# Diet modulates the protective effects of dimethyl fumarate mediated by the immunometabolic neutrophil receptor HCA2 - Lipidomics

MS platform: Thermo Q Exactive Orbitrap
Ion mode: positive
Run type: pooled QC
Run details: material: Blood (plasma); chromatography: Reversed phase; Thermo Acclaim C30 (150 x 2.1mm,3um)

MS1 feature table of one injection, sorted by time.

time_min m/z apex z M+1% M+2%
13.39 778.6187 1.2e6 1 47 -
13.39 778.5770 5.8e5 1 52 -
13.39 875.6238 4.8e5 1 34 14
13.39 738.6244 3.9e5 1 55 -
13.39 756.6364 3.2e5 1 58 -
13.39 921.5911 3.0e5 1 56 -
13.39 972.5918 3.0e5 1 64 22
13.39 746.5168 2.7e5 1 34 -
13.39 1108.5675 2.0e5 - - -
13.39 1040.5795 1.8e5 1 66 -
13.39 882.4909 1.7e5 - - -
13.39 943.6102 1.6e5 1 72 -
13.39 1395.1866 1.3e5 - - -
13.39 1011.5995 1.2e5 - - -
13.42 609.5345 3.6e6 - - -
13.42 1197.0864 2.0e6 - - -
13.42 626.5141 1.9e6 1 38 11
13.42 346.3331 1.0e6 1 23 -
13.42 299.2579 8.8e5 1 19 -
13.42 678.5281 7.9e5 1 38 -
13.42 569.5413 6.7e5 - - -
13.42 633.6158 5.7e5 1 42 -
13.42 604.5787 4.8e5 - - -
13.42 588.5580 2.8e5 - - -
13.42 695.5175 2.1e5 - - -
13.42 1214.0648 1.9e5 1 98 -
13.42 1272.9867 1.4e5 1 69 -
13.42 608.5286 1.3e5 - - -
13.45 746.5708 7.1e5 1 45 12
13.45 768.5530 1.8e5 1 45 -
13.45 837.6827 1.5e5 - - -
13.45 625.5078 1.3e5 - - -
13.49 798.6382 1.1e6 1 47 8
13.49 780.6284 2.8e5 - - -
13.49 667.5282 2.6e5 1 46 -
13.49 605.5526 2.5e5 1 40 -
13.49 790.5350 1.2e5 - - -
13.52 862.5935 1.3e5 - - -
13.55 824.6531 1.2e6 1 51 -
13.55 641.5882 4.2e5 1 52 11
13.55 890.6659 2.2e5 1 69 22
13.55 1470.9086 2.1e5 1 77 46
13.55 857.6400 1.4e5 1 51 -
13.58 790.6566 2.8e5 1 58 21
13.58 1141.0144 1.2e5 1 83 -
13.60 830.6498 1.4e6 1 54 14
13.60 808.6701 2.8e5 1 59 19
13.60 818.2268 2.2e5 1 68 58
13.60 628.6045 2.0e5 1 46 -
13.60 1496.9221 1.2e5 1 71 -
13.66 553.4608 5.3e5 1 42 -
13.66 548.5055 3.9e5 1 37 8
13.66 569.4349 3.3e5 1 39 10
13.66 826.6645 1.3e5 - - -
13.66 475.4158 1.3e5 1 35 -
13.68 765.5627 1.5e6 1 52 16
13.71 872.6548 3.4e5 1 55 -
13.75 565.5681 2.1e6 1 35 7
13.75 587.5500 1.5e6 1 42 9
13.75 886.5955 2.3e5 1 59 26
13.75 908.5782 1.9e5 1 47 20
13.75 310.3109 1.6e5 1 23 -
13.77 665.5886 5.8e5 1 50 11
13.77 881.6402 2.7e5 1 52 18
13.77 864.6132 2.5e5 1 48 12
13.77 810.6384 1.8e5 - - -
13.77 852.6465 1.5e5 1 56 -
13.88 831.6965 5.8e5 1 58 15
13.88 826.6321 4.9e5 1 56 -
13.88 860.5798 3.3e5 1 45 -
13.88 855.6248 3.2e5 1 56 -
13.88 882.5618 2.7e5 1 52 -
13.88 639.5730 2.4e5 1 46 -
13.88 805.6393 1.9e5 - - -
13.88 853.6843 1.2e5 1 52 -
13.91 846.6392 1.2e6 1 57 -
13.91 868.6219 1.7e5 1 46 -
13.93 1470.9099 3.4e6 1 79 36
13.93 1492.8911 1.9e6 1 82 38
13.93 1487.9368 1.4e6 1 86 40
13.93 821.6528 1.3e6 1 50 12
13.93 1514.8726 4.2e5 1 85 37
13.93 889.6418 3.1e5 1 62 16
13.93 1582.8607 2.4e5 1 89 46
13.93 957.6292 1.3e5 1 52 19
13.97 768.9316 4.9e5 2 80 -
13.97 1599.8521 1.3e5 1 65 44
13.99 866.6698 6.4e5 - - -
13.99 682.6368 2.6e5 1 43 12
13.99 844.6900 2.2e5 1 63 -
13.99 814.6957 1.5e5 - - -
14.09 667.5298 7.9e5 1 44 12
14.09 591.5731 2.3e5 1 49 14
14.09 693.5455 2.3e5 1 48 13
14.12 780.5939 3.0e5 1 49 10
14.12 805.6824 2.6e5 1 45 13
14.12 533.4581 1.8e5 1 45 -
14.12 662.5747 1.7e5 1 48 -
14.17 776.6196 5.0e5 1 49 14
14.17 875.6741 2.0e5 - - -
14.17 826.6603 1.4e5 1 73 -
14.19 656.6209 1.7e5 1 42 -
14.19 818.6750 1.2e5 1 50 -
14.24 773.6550 1.8e6 1 50 14
14.24 874.6705 3.4e5 - - -
14.24 809.6776 2.6e5 - - -
14.27 864.6488 5.0e5 1 54 -
14.27 795.6376 3.9e5 1 41 -
14.27 506.5304 2.8e5 1 35 -
14.27 805.6410 2.1e5 - - -
14.27 799.6383 1.5e5 - - -
14.27 831.6203 1.3e5 - - -
14.30 840.6478 2.4e6 1 54 18
14.30 1294.3656 1.0e6 1 125 -
14.30 804.5903 7.4e5 1 50 10
14.30 892.6015 2.6e5 1 59 -
14.30 848.5551 1.5e5 1 50 36
14.30 930.6181 1.4e5 1 58 -
14.33 824.6147 7.0e5 1 51 -
14.33 817.2133 3.8e5 1 53 30
14.33 815.2152 3.2e5 1 80 -
14.33 832.1773 2.8e5 - - -
14.33 862.6305 2.7e5 1 87 -
14.33 833.1760 2.5e5 - - -
14.33 870.6344 2.3e5 1 63 -
14.33 355.0694 1.6e5 1 24 -
14.33 1020.5498 1.5e5 1 55 -
14.33 810.6790 1.5e5 - - -
14.36 862.5921 3.9e5 1 62 -
14.36 884.5746 3.6e5 1 53 20
14.36 833.3242 2.7e5 1 80 -
14.36 799.1834 2.2e5 - - -
14.36 888.6447 1.8e5 - - -
14.36 952.5629 1.7e5 1 49 -
14.36 685.4369 1.5e5 1 58 -
14.39 866.6624 1.4e6 1 50 19
14.39 874.2649 7.3e5 - - -
14.39 875.2645 6.9e5 1 63 31
14.39 818.6457 5.7e5 1 49 16
14.39 840.6098 4.3e5 1 63 -
14.39 857.6369 3.9e5 1 64 17
14.39 800.1839 2.3e5 1 64 36
14.39 778.6549 1.7e5 - - -
14.39 860.2732 1.6e5 - - -
14.39 862.2707 1.5e5 - - -
14.39 413.2664 1.5e5 - - -
14.39 577.1265 1.4e5 - - -
14.41 848.6516 2.3e6 1 57 -
14.41 641.5861 1.4e6 1 52 13
14.41 873.2659 6.1e5 - - -
14.45 828.6918 5.7e5 1 44 -
14.45 666.6385 4.2e5 1 56 -
14.47 607.3897 2.7e5 - - -
14.47 590.5251 2.0e5 - - -
14.47 876.6817 1.6e5 - - -
14.47 900.6834 1.6e5 1 81 -
14.47 759.2229 1.3e5 - - -
14.50 576.5342 2.0e6 1 44 8
14.50 822.6346 1.6e6 1 59 -
14.50 535.4715 1.1e6 1 36 -
14.50 492.4409 8.9e5 1 44 -
14.50 479.4088 8.5e5 1 25 -
14.50 782.6050 8.2e5 1 61 18
14.50 712.4875 3.2e5 1 56 -
14.50 401.3409 3.1e5 - - -
14.50 359.3297 3.1e5 - - -
14.50 389.9727 2.8e5 - - -
14.50 1614.3954 2.2e5 1 101 -
14.50 734.4693 2.2e5 - - -
14.50 826.5720 2.1e5 1 78 -
14.50 1203.8094 1.8e5 - - -
14.50 444.9285 1.6e5 - - -
14.50 572.5535 1.5e5 - - -
14.50 530.4638 1.4e5 - - -
14.50 716.8779 1.4e5 - - -
14.50 667.6014 1.4e5 - - -
14.50 498.9015 1.4e5 - - -
14.50 548.8420 1.3e5 - - -
14.50 633.5814 1.3e5 - - -
14.50 844.6181 1.2e5 - - -
14.50 302.0195 1.2e5 - - -
14.50 473.3995 1.2e5 - - -
14.50 430.9139 1.2e5 - - -
14.55 591.4943 1.3e6 1 47 -
14.55 663.4525 1.1e6 1 50 11
14.55 685.5498 5.6e5 1 37 -
14.55 1099.9014 5.5e5 1 89 45
14.55 690.5076 3.1e5 1 44 -
14.55 1121.9637 2.8e5 - - -
14.55 589.5304 2.7e5 - - -
14.55 419.3215 1.9e5 - - -
14.55 529.4603 1.8e5 - - -
14.55 516.4487 1.7e5 - - -
14.55 436.3779 1.6e5 - - -
14.55 590.5509 1.5e5 - - -
14.55 346.0092 1.5e5 - - -
14.55 586.5406 1.1e5 - - -
14.57 748.6211 1.6e6 1 38 15
14.57 752.6394 2.2e5 - - -
14.57 756.5909 1.9e5 1 47 -
